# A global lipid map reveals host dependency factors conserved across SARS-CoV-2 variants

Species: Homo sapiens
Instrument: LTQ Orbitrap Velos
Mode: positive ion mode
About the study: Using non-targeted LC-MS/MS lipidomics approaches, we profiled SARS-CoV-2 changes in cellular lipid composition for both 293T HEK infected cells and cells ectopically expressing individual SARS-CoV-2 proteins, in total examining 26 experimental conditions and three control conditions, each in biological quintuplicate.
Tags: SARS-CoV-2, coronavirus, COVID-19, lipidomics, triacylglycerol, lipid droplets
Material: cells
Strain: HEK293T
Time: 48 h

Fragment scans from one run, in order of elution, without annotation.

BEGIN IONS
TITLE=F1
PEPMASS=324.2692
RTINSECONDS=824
135.1371 291
137.1701 179
149.0170 51
154.0660 134
198.1658 163
200.2314 32
238.2635 148
239.0974 96
253.2838 92
263.2682 329
265.1197 500
266.2323 48
282.3271 204
294.3137 64
306.3020 999
307.2855 150
END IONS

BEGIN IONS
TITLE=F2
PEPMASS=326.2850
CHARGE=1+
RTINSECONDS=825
325.2729 126
325.3282 6
326.0972 11
326.1913 41
326.2850 999
326.3363 74
326.3750 115
END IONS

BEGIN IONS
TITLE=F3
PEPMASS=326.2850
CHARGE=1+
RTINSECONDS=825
72.0678 64
83.0604 98
88.0182 77
102.1179 27
125.0700 33
138.8601 68
142.0899 143
160.1203 19
173.9762 40
183.0189 203
195.1731 49
202.1630 67
208.1293 38
227.1250 42
228.0993 119
233.2337 197
235.0718 40
250.9953 243
266.1917 268
280.2766 24
282.0555 122
284.2035 156
290.2136 105
291.2251 110
294.2586 63
307.3788 114
308.2206 999
309.2780 286
END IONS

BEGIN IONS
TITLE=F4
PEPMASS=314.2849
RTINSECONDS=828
123.0823 5
151.8514 5
268.2663 7
269.2684 16
314.2847 999
END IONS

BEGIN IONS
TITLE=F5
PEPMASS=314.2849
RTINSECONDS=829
81.0757 142
83.0793 150
95.1087 226
169.1003 115
189.2050 12
201.2197 118
212.2654 108
225.9283 111
228.9362 25
240.2862 508
242.3016 83
254.2589 86
272.3032 298
279.2599 71
296.2737 805
297.2025 999
297.9416 17
302.1531 127
END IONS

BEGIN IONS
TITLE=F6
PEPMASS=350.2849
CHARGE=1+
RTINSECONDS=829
99.9112 6
115.0936 12
133.1044 16
135.0841 7
143.0887 16
154.9679 6
171.1201 160
218.1567 11
274.9551 7
279.9792 7
334.7310 7
339.9276 6
350.2838 999
END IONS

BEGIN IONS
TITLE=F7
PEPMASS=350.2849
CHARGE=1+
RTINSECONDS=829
86.1032 13
143.1180 67
144.1905 73
149.1043 10
159.1111 15
171.1517 999
171.8806 12
202.2346 26
216.8955 20
218.2564 834
240.2547 33
247.3018 11
251.2253 15
263.1940 22
290.3499 50
291.1028 19
292.3133 33
294.3635 32
308.2739 20
309.1914 14
321.3552 11
331.6850 96
333.2830 28
END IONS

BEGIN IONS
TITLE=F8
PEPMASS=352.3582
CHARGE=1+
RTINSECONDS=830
270.2797 271
352.3575 999
END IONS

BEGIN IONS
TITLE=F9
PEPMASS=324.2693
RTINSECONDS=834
148.1567 6
177.9573 6
236.0374 6
263.2675 7
324.2688 999
END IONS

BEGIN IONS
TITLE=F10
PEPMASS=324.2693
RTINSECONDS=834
68.9500 362
88.0283 164
107.8978 277
114.0762 45
124.0648 401
135.0977 702
145.9972 300
177.8451 100
186.0146 518
193.1693 351
198.1933 382
225.1313 285
240.1459 376
240.7798 128
243.7583 200
253.2025 223
263.1431 296
266.2930 342
278.1753 999
280.0981 656
289.3431 108
296.3313 735
302.3194 398
304.3209 172
306.3316 787
307.3690 362
316.1710 335
END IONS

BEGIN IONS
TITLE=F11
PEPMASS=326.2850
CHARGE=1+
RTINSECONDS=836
325.2727 109
325.3282 7
325.9867 5
326.1034 10
326.1941 38
326.2850 999
326.3112 16
326.3344 53
326.3767 117
END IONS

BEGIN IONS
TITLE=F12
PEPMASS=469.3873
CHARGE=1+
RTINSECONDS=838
121.0885 55
184.1107 80
191.1138 90
204.1358 42
251.2729 50
277.2864 48
283.1302 48
295.3472 113
297.1910 82
302.2887 216
308.8813 47
311.3534 44
328.0488 59
329.3058 321
330.3542 53
349.1970 46
353.1520 70
371.1082 221
381.3926 106
383.2414 118
386.3049 422
387.2021 60
408.0849 169
409.4002 117
411.3862 363
419.2608 76
427.4207 158
433.3984 96
435.4135 94
436.2076 87
437.6890 116
441.4759 49
451.4261 999
452.3745 382
460.1354 48
460.8965 89
END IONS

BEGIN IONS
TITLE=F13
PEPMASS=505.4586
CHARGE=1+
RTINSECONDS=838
153.1476 99
185.2246 68
251.7311 53
295.3290 85
319.3428 65
322.3495 214
336.3319 92
338.3362 336
339.4187 196
344.4230 58
356.1462 173
375.4432 62
379.3166 209
384.3141 135
385.9838 71
389.2418 72
407.5003 742
415.9962 75
422.6810 117
423.2939 66
431.4371 122
444.3925 78
445.5156 221
447.3271 180
448.1698 53
459.7395 77
460.4010 54
461.7919 138
467.3533 80
469.3687 93
470.4787 119
478.3789 104
487.2894 999
488.4690 587
496.5108 317
497.1784 405
END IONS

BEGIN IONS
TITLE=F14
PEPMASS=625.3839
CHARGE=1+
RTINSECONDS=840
184.0528 25
207.1372 33
243.2096 23
265.2480 49
295.2117 25
296.3400 30
297.3143 35
319.2045 27
339.3640 774
340.3294 407
341.3427 146
369.1742 25
405.3222 37
462.6742 33
464.2462 999
467.3225 23
474.4710 26
511.3738 50
513.3617 32
526.3694 24
538.4154 28
540.5494 47
543.2952 112
551.5089 30
559.5601 27
564.0854 34
567.4486 71
568.5353 29
569.4727 35
571.5806 27
588.7579 25
590.5802 25
593.4822 32
606.6242 155
607.6298 95
608.2975 27
END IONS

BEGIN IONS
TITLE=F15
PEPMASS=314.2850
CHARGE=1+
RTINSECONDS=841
90.0147 5
219.1374 5
228.2829 5
269.2679 36
314.2851 999
END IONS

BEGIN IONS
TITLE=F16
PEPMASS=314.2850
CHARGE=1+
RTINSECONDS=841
67.0625 20
91.1265 24
92.1227 97
95.0966 87
97.0974 20
128.9914 12
150.0190 66
152.1564 17
160.1402 11
162.0920 85
200.1278 41
205.1080 40
206.1727 42
215.1927 24
240.2995 15
242.2356 70
254.2160 61
256.1564 22
268.2788 999
269.3284 604
269.9289 65
272.1373 111
296.2264 279
297.1342 49
END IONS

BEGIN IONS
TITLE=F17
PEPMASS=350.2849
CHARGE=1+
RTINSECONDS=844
105.9951 8
115.0939 10
133.1046 12
135.0836 10
143.0890 15
171.1202 119
194.1017 6
197.9578 6
198.7853 6
218.1564 6
224.9807 5
272.8375 6
309.2762 5
339.1259 6
350.2841 999
END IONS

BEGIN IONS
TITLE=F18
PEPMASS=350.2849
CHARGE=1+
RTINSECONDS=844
85.0667 22
87.0543 46
99.1110 19
100.0779 14
115.0609 57
117.1481 41
134.1107 18
142.1290 34
144.1677 14
147.0732 14
171.1399 724
180.0362 24
189.1165 69
196.0107 12
200.2146 31
212.0062 20
214.2172 19
218.1708 999
218.8515 27
247.1156 31
248.0867 15
254.2385 86
254.9621 15
260.2845 14
268.2545 56
279.1472 45
293.3053 34
301.9066 32
308.3146 53
315.0962 21
332.2723 32
333.1383 104
334.7520 20
END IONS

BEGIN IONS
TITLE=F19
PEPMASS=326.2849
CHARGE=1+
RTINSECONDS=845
267.2049 6
326.2850 999
END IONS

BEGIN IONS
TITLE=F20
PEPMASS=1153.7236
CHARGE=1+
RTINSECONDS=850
330.3339 294
440.1710 229
538.3333 499
559.5368 359
563.2850 239
581.1776 323
739.6317 272
777.1752 152
791.4909 279
793.8412 206
825.7119 266
855.8515 160
865.6767 244
871.1397 390
898.4056 328
924.5995 400
939.5812 402
962.7760 202
964.6232 226
1009.5944 243
1027.6915 239
1039.9410 166
1068.1564 488
1071.2635 999
1078.6156 266
1090.8831 238
1093.5441 573
1095.3688 892
1097.7949 204
1115.6951 271
1117.1080 155
1117.7943 282
1119.1934 165
1135.0717 953
1135.6979 429
1136.4764 246
END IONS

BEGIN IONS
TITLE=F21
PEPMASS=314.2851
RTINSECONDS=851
151.1776 10
221.9592 7
269.2693 23
314.2853 999
END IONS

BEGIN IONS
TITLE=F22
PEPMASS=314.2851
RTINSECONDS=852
67.0753 95
67.9372 217
92.0963 100
137.1660 373
143.9790 90
149.1599 156
152.1381 154
165.0995 109
181.2104 222
237.1787 104
239.3004 172
240.3030 397
247.1497 312
255.0726 294
286.2121 999
287.2115 310
297.3428 781
300.0918 175
305.2531 437
END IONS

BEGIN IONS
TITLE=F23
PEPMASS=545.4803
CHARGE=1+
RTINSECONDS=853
189.1467 119
220.1859 234
252.9018 186
262.2708 143
283.1953 408
321.2993 120
339.3644 150
345.2433 187
353.2891 147
377.4186 120
378.3392 542
379.3022 453
385.3777 222
410.8500 110
415.3855 210
430.3280 122
437.3499 261
441.3444 123
443.3928 182
445.6719 168
457.7167 233
463.3253 433
469.3597 122
471.2727 105
475.5484 110
485.6552 149
487.3567 948
488.3376 104
492.2919 165
501.4613 743
509.3450 127
510.5951 135
511.9383 368
515.3124 118
517.4338 198
527.5839 999
END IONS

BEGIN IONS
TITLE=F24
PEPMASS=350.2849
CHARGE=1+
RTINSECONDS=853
115.0948 14
133.1052 14
135.0844 8
143.0892 6
171.1206 126
202.8461 5
205.0547 5
218.1593 10
323.1444 5
350.2845 999
END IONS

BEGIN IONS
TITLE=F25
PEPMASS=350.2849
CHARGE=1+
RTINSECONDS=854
103.1350 21
112.1066 11
133.0340 44
144.1706 120
170.0647 30
171.1008 999
193.2421 24
197.1705 10
218.1036 827
222.1704 28
224.2793 21
233.0429 15
236.1908 18
236.9742 25
240.1182 17
247.2587 13
264.2643 11
265.1695 15
266.1498 98
267.1080 27
279.3295 19
280.1587 28
287.2676 12
292.2371 13
294.3415 15
308.2766 35
320.3246 17
322.2093 49
332.3244 113
333.4043 79
END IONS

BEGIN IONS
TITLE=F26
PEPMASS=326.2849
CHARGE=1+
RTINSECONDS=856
325.2725 71
326.1913 37
326.2585 14
326.2849 999
326.3366 63
326.3755 127
END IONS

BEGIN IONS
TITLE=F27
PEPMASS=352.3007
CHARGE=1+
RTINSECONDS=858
101.8789 5
115.9022 5
189.8595 6
264.7019 7
270.2794 32
330.7014 6
352.2975 999
END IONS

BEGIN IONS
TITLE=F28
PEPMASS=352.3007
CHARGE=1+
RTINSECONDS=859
106.0776 65
108.0094 73
111.0039 114
116.9275 93
145.8502 244
171.1365 498
172.1965 253
190.1700 46
196.2118 276
214.0746 175
218.2258 222
220.7944 78
222.2121 170
224.2202 103
227.2851 271
239.2564 35
266.2662 51
267.2028 165
287.9051 134
292.2052 82
294.1839 238
324.3517 73
335.3829 999
END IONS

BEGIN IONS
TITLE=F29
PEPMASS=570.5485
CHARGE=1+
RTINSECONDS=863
121.0762 42
123.1398 43
125.1263 33
135.0930 96
137.1819 86
139.1740 23
149.0907 60
151.1158 40
153.1163 16
158.1765 16
163.1187 30
167.1228 19
195.2288 14
225.1711 353
254.2920 167
265.2709 14
272.2848 999
281.1585 27
283.2730 20
328.3646 173
330.3990 17
371.2313 65
407.2531 15
419.2577 13
488.5038 14
495.6931 18
496.5375 137
497.4244 18
501.0076 18
510.4919 26
512.4579 22
514.5821 77
525.4097 21
538.4352 24
552.6377 37
553.4786 124
END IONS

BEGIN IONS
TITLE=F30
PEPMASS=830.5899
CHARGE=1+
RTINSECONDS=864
221.9780 124
283.1430 185
311.2510 196
361.4343 140
475.2763 120
504.4341 131
505.2977 129
527.3346 156
548.3002 167
561.4195 269
570.7707 225
571.5441 412
576.2272 138
592.5072 137
623.5527 136
631.5536 424
645.5972 547
647.6474 134
663.2922 183
683.6345 129
692.9336 134
699.5319 150
701.6235 122
743.4919 735
745.6380 180
748.5087 252
749.3385 160
755.6649 278
756.2834 119
770.6070 323
771.5239 484
772.5978 999
775.6338 165
796.6503 145
811.9233 416
812.7066 737
END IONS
